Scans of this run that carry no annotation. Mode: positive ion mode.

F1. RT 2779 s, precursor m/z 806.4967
BIG PEAKS [> 50 %]:
370.2025 588.3987
SMALL PEAKS [≤ 10 %]:
241.1355

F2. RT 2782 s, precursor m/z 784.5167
BIG PEAKS [> 50 %]:
184.0161 437.5125 725.5159 779.3596
MID-SIZE PEAKS [10–50 %]:
513.5986 514.3856 553.1710 566.4814 697.7100 756.6324

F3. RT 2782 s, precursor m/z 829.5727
BIG PEAKS [> 50 %]:
184.0706 219.1711
MID-SIZE PEAKS [10–50 %]:
185.0741
SMALL PEAKS [≤ 10 %]:
98.8516 124.9971 354.8501 445.2657 466.3823 536.7046 615.2751

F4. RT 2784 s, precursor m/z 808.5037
BIG PEAKS [> 50 %]:
152.0046 371.1722 808.5031
MID-SIZE PEAKS [10–50 %]:
219.1712 220.1746 241.1530 242.1562 370.1691 372.1744 590.3387

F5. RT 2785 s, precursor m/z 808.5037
BIG PEAKS [> 50 %]:
589.3856 590.4146
MID-SIZE PEAKS [10–50 %]:
370.2010 371.1808 372.1782 588.3965
SMALL PEAKS [≤ 10 %]:
241.1226 242.1506 749.6359

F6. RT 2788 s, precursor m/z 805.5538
BIG PEAKS [> 50 %]:
588.3902
MID-SIZE PEAKS [10–50 %]:
370.1929
SMALL PEAKS [≤ 10 %]:
241.1349

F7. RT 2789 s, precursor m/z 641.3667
BIG PEAKS [> 50 %]:
195.0441 623.3364
MID-SIZE PEAKS [10–50 %]:
283.2261 284.2440 299.2469 458.8359 581.3528 585.1904 597.5328 624.5759

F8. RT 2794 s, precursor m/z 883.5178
BIG PEAKS [> 50 %]:
282.9720 623.4984
MID-SIZE PEAKS [10–50 %]:
601.5018
SMALL PEAKS [≤ 10 %]:
446.1510 641.6105 664.3875 665.3136 823.6119

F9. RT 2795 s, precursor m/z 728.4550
BIG PEAKS [> 50 %]:
177.1761 184.1424 669.5831 710.4988
MID-SIZE PEAKS [10–50 %]:
578.1975 624.6199 630.5637 672.4835 720.6744 725.8220

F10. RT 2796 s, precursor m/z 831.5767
BIG PEAKS [> 50 %]:
812.7906 829.3894
MID-SIZE PEAKS [10–50 %]:
554.5334 614.3574 772.0709 772.6830 776.4174 806.2277

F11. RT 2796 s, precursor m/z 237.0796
BIG PEAKS [> 50 %]:
116.9666 195.0334
MID-SIZE PEAKS [10–50 %]:
134.9768
SMALL PEAKS [≤ 10 %]:
152.9871

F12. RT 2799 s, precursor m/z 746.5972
BIG PEAKS [> 50 %]:
184.0041
SMALL PEAKS [≤ 10 %]:
185.0062 364.2754 383.2404 434.4847 547.4099 623.8177 703.5952 728.9508 729.6761

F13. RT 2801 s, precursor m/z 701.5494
BIG PEAKS [> 50 %]:
184.0632 642.4269
MID-SIZE PEAKS [10–50 %]:
641.5356 643.4975 683.6562 701.5590
SMALL PEAKS [≤ 10 %]:
484.3438 524.3683 524.9711 684.6018

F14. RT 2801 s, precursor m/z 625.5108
BIG PEAKS [> 50 %]:
95.0844 339.2845 625.5095
MID-SIZE PEAKS [10–50 %]:
91.0531 109.0998 119.0840 121.0996 133.0994 135.1151 203.1765

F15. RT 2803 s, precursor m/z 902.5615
BIG PEAKS [> 50 %]:
842.5182 843.6149 884.6680
MID-SIZE PEAKS [10–50 %]:
716.6337 815.6415 844.4845 860.4371 866.7184 870.8214 874.2601

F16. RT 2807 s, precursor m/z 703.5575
BIG PEAKS [> 50 %]:
183.9956
MID-SIZE PEAKS [10–50 %]:
184.9833 186.0151 685.5303
SMALL PEAKS [≤ 10 %]:
485.3982 643.5359 644.5349 686.5112

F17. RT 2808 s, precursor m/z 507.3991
BIG PEAKS [> 50 %]:
337.8635 395.1943 409.4324 477.3925
MID-SIZE PEAKS [10–50 %]:
224.9347 241.1916 280.9444 463.9502 466.9519

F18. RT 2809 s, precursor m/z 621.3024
BIG PEAKS [> 50 %]:
621.2997
MID-SIZE PEAKS [10–50 %]:
215.1397 223.0484 271.2016 279.1104 335.1723 433.1477 453.1163 509.1774
SMALL PEAKS [≤ 10 %]:
377.0862

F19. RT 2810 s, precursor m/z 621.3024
BIG PEAKS [> 50 %]:
565.2844
MID-SIZE PEAKS [10–50 %]:
271.2273 335.2061 433.2438 509.1869
SMALL PEAKS [≤ 10 %]:
215.1272 241.1983 279.0557 377.1271 453.1572

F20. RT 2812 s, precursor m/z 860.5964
BIG PEAKS [> 50 %]:
184.1720 518.5159 773.5514 842.7213
MID-SIZE PEAKS [10–50 %]:
675.7167 775.6238 790.4722 801.6644 802.7410 843.7578

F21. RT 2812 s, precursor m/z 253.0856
BIG PEAKS [> 50 %]:
108.9252 116.9666 168.9816 195.0333
MID-SIZE PEAKS [10–50 %]:
95.0842 109.1000 126.9355 132.9612 150.9538
SMALL PEAKS [≤ 10 %]:
235.1429

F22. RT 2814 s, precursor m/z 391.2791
BIG PEAKS [> 50 %]:
195.1002 373.4076
MID-SIZE PEAKS [10–50 %]:
113.0710 177.1646 220.2227 303.3409 333.3815 347.0589 349.2574

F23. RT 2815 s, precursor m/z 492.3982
BIG PEAKS [> 50 %]:
474.3290
MID-SIZE PEAKS [10–50 %]:
271.2457 278.2978 437.4097 473.4434

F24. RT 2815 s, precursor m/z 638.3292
BIG PEAKS [> 50 %]:
184.0703 582.2371
MID-SIZE PEAKS [10–50 %]:
185.0739 283.2585 393.0804 514.4529 525.1694 526.1769 581.2318
SMALL PEAKS [≤ 10 %]:
186.0746

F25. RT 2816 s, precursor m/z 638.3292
BIG PEAKS [> 50 %]:
582.3577
MID-SIZE PEAKS [10–50 %]:
514.5764 581.3252
SMALL PEAKS [≤ 10 %]:
525.3904 583.4893

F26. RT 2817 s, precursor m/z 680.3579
BIG PEAKS [> 50 %]:
184.0707
MID-SIZE PEAKS [10–50 %]:
185.0742 186.0750
SMALL PEAKS [≤ 10 %]:
124.9982

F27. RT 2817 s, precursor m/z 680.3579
BIG PEAKS [> 50 %]:
184.0627
MID-SIZE PEAKS [10–50 %]:
185.0161 492.2914
SMALL PEAKS [≤ 10 %]:
354.2935 534.0397 599.6298 608.2184 635.1544 661.5757 662.6476

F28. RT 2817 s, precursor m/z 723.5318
BIG PEAKS [> 50 %]:
540.4672
MID-SIZE PEAKS [10–50 %]:
146.9798 664.4581
SMALL PEAKS [≤ 10 %]:
184.0708 500.4753 518.4861 723.5340

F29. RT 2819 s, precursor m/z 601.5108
BIG PEAKS [> 50 %]:
95.0843 601.5101
MID-SIZE PEAKS [10–50 %]:
93.0687 97.0999 107.0841 109.0997 121.0995 123.1152 135.1149 163.1458

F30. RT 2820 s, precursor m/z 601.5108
BIG PEAKS [> 50 %]:
339.2997 345.2675
MID-SIZE PEAKS [10–50 %]:
163.1903 239.2810 263.2360 265.2357 271.3062 289.3358 313.2677 319.2968

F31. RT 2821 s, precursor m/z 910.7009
BIG PEAKS [> 50 %]:
648.5734 649.5539 650.5578 791.5045 892.8411
MID-SIZE PEAKS [10–50 %]:
283.1357 283.9242 727.5360 823.6322 850.6703

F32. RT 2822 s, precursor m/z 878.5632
BIG PEAKS [> 50 %]:
184.0708 793.4871
MID-SIZE PEAKS [10–50 %]:
791.4438
SMALL PEAKS [≤ 10 %]:
146.9793 286.9842 463.2147 472.2175 716.0587 819.6212 866.1729

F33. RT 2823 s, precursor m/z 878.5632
BIG PEAKS [> 50 %]:
793.6534 819.7192
MID-SIZE PEAKS [10–50 %]:
683.5974 695.6587 742.7380 791.4615 818.5322 861.5048 869.4086
SMALL PEAKS [≤ 10 %]:
184.0702

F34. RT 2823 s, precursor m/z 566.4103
BIG PEAKS [> 50 %]:
425.3929
MID-SIZE PEAKS [10–50 %]:
104.1056 394.3985
SMALL PEAKS [≤ 10 %]:
95.0843 97.0998 109.0997 123.1153 155.0081 173.0189 184.0708

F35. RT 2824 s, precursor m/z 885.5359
BIG PEAKS [> 50 %]:
184.0706 283.0148
MID-SIZE PEAKS [10–50 %]:
284.0183 285.0190 603.5170 625.5052
SMALL PEAKS [≤ 10 %]:
185.0744 265.0045 540.4672 664.4600

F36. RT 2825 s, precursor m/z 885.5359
BIG PEAKS [> 50 %]:
625.5728
MID-SIZE PEAKS [10–50 %]:
282.9105 284.0055 602.5497 603.5330 624.5427 723.5682 867.6360
SMALL PEAKS [≤ 10 %]:
623.5847 825.6343

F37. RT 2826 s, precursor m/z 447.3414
BIG PEAKS [> 50 %]:
141.0475 289.0337
MID-SIZE PEAKS [10–50 %]:
307.1360
SMALL PEAKS [≤ 10 %]:
85.0799 99.0713 148.9537

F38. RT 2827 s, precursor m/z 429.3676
BIG PEAKS [> 50 %]:
165.0887 429.3665
MID-SIZE PEAKS [10–50 %]:
98.9830 163.1095 205.1194 219.1348
SMALL PEAKS [≤ 10 %]:
177.0885 191.1038 208.9501 401.3361

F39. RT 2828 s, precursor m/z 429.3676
BIG PEAKS [> 50 %]:
165.0496
MID-SIZE PEAKS [10–50 %]:
163.0736 205.0897 219.1536 318.9778 401.3394 411.3681 429.3705
SMALL PEAKS [≤ 10 %]:
175.1161 191.1403

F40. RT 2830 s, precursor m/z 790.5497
BIG PEAKS [> 50 %]:
184.0982 605.6456 731.5011
MID-SIZE PEAKS [10–50 %]:
649.5848 667.7072 716.5875 746.5785 747.8329 772.5457 773.6783

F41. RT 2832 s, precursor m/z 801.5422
BIG PEAKS [> 50 %]:
219.1911
MID-SIZE PEAKS [10–50 %]:
184.0195 203.0654 460.3001 503.4608 507.5155 560.0181 616.5339 783.8092 784.7356

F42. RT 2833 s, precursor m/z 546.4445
BIG PEAKS [> 50 %]:
529.4022
MID-SIZE PEAKS [10–50 %]:
447.3352 528.3865
SMALL PEAKS [≤ 10 %]:
487.4235 488.4326 510.2710 511.2399 530.1850

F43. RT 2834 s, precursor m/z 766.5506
BIG PEAKS [> 50 %]:
625.5649
MID-SIZE PEAKS [10–50 %]:
184.0192 668.5702 707.6112 748.5560 749.6346
SMALL PEAKS [≤ 10 %]:
583.5579 706.6238 708.6006 734.2590

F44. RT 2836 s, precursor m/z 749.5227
BIG PEAKS [> 50 %]:
184.0514
MID-SIZE PEAKS [10–50 %]:
185.0987 313.2211 339.3369 393.2677 660.7722 691.5306 731.4976
SMALL PEAKS [≤ 10 %]:
373.2925 625.6475

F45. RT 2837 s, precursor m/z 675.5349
BIG PEAKS [> 50 %]:
184.1633 657.7701
MID-SIZE PEAKS [10–50 %]:
231.1355 403.1855 524.1846 577.8224 586.7726 613.6273 619.4297 631.3364

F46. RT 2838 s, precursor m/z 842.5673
BIG PEAKS [> 50 %]:
184.0824 262.2845 462.5062 518.5848 824.6698
MID-SIZE PEAKS [10–50 %]:
437.3331 502.2629 657.7358 783.6761 832.9316

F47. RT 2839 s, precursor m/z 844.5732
BIG PEAKS [> 50 %]:
184.0704 264.2645
MID-SIZE PEAKS [10–50 %]:
252.2650 255.2272
SMALL PEAKS [≤ 10 %]:
256.2586 282.2756 394.9974 504.5065 520.5002 734.1868

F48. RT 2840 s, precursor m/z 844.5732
BIG PEAKS [> 50 %]:
659.6907
MID-SIZE PEAKS [10–50 %]:
264.3165 502.4835 520.5287 562.4604 724.6931 757.5852 826.8969
SMALL PEAKS [≤ 10 %]:
255.2073 784.4271

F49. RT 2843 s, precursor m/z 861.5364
BIG PEAKS [> 50 %]:
775.7007
MID-SIZE PEAKS [10–50 %]:
602.5363 677.7985 690.5984 700.5970 820.4904 844.1198 844.7628 846.0426 849.0381

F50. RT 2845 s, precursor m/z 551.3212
BIG PEAKS [> 50 %]:
439.1969
MID-SIZE PEAKS [10–50 %]:
383.1357 495.2589
SMALL PEAKS [≤ 10 %]:
327.0734

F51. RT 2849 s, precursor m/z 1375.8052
BIG PEAKS [> 50 %]:
614.5925 951.5178 1000.5265 1081.5469 1322.3861 1337.6725 1344.8130
MID-SIZE PEAKS [10–50 %]:
700.6974 803.1943 1258.0566

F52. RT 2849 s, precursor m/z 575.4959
BIG PEAKS [> 50 %]:
95.0843 109.0997 121.0995 135.1148 575.4957
MID-SIZE PEAKS [10–50 %]:
97.1000 107.0840 123.1152 149.1303 313.2688

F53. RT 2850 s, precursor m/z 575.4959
BIG PEAKS [> 50 %]:
313.2586
MID-SIZE PEAKS [10–50 %]:
237.2088 265.2489 339.3261 501.5962 557.5052
SMALL PEAKS [≤ 10 %]:
247.2769 319.3104 321.4011 515.5036

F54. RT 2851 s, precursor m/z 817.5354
BIG PEAKS [> 50 %]:
184.0706 198.9713
MID-SIZE PEAKS [10–50 %]:
185.0741 219.1712 283.0152 327.2479 328.2516
SMALL PEAKS [≤ 10 %]:
169.0840 216.9805 535.4981

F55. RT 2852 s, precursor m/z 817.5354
BIG PEAKS [> 50 %]:
198.9273 535.5377 537.3218
MID-SIZE PEAKS [10–50 %]:
219.1452 282.9914 327.3472 513.9492 641.5129 743.5602 799.6987

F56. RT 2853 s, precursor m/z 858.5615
BIG PEAKS [> 50 %]:
184.0443 283.0363 598.4830 659.3920 673.6259
MID-SIZE PEAKS [10–50 %]:
576.6892 697.5288 760.4694 799.5750 840.6759

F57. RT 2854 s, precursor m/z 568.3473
BIG PEAKS [> 50 %]:
551.3617
MID-SIZE PEAKS [10–50 %]:
550.4493
SMALL PEAKS [≤ 10 %]:
428.2028 509.5160 510.4109 523.4316 532.4271 533.3906 552.0790 559.9870

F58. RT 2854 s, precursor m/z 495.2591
BIG PEAKS [> 50 %]:
383.1355 439.1967
MID-SIZE PEAKS [10–50 %]:
327.0735
SMALL PEAKS [≤ 10 %]:
495.2546

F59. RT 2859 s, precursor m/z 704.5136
BIG PEAKS [> 50 %]:
183.9755
MID-SIZE PEAKS [10–50 %]:
185.0641 687.6083
SMALL PEAKS [≤ 10 %]:
384.0122 419.2681 518.8235 574.4698 575.6767 581.4240 593.7353

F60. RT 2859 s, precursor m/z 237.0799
BIG PEAKS [> 50 %]:
116.9665 195.0332
MID-SIZE PEAKS [10–50 %]:
134.9767
SMALL PEAKS [≤ 10 %]:
152.9869 237.0799

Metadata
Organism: Homo sapiens
MS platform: LTQ Orbitrap Velos
Sample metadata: strain: Calu-3; material: cultured lung cells, lipid extract; method: lipidomics LC-MS/MS, positive mode, C18 column, LTQ Orbitrap Velos; treatment: pandemic H1N1 influenza virus (Cal04); extract: MPLEx chloroform/methanol, organic phase (lipids); time: 48 h
Data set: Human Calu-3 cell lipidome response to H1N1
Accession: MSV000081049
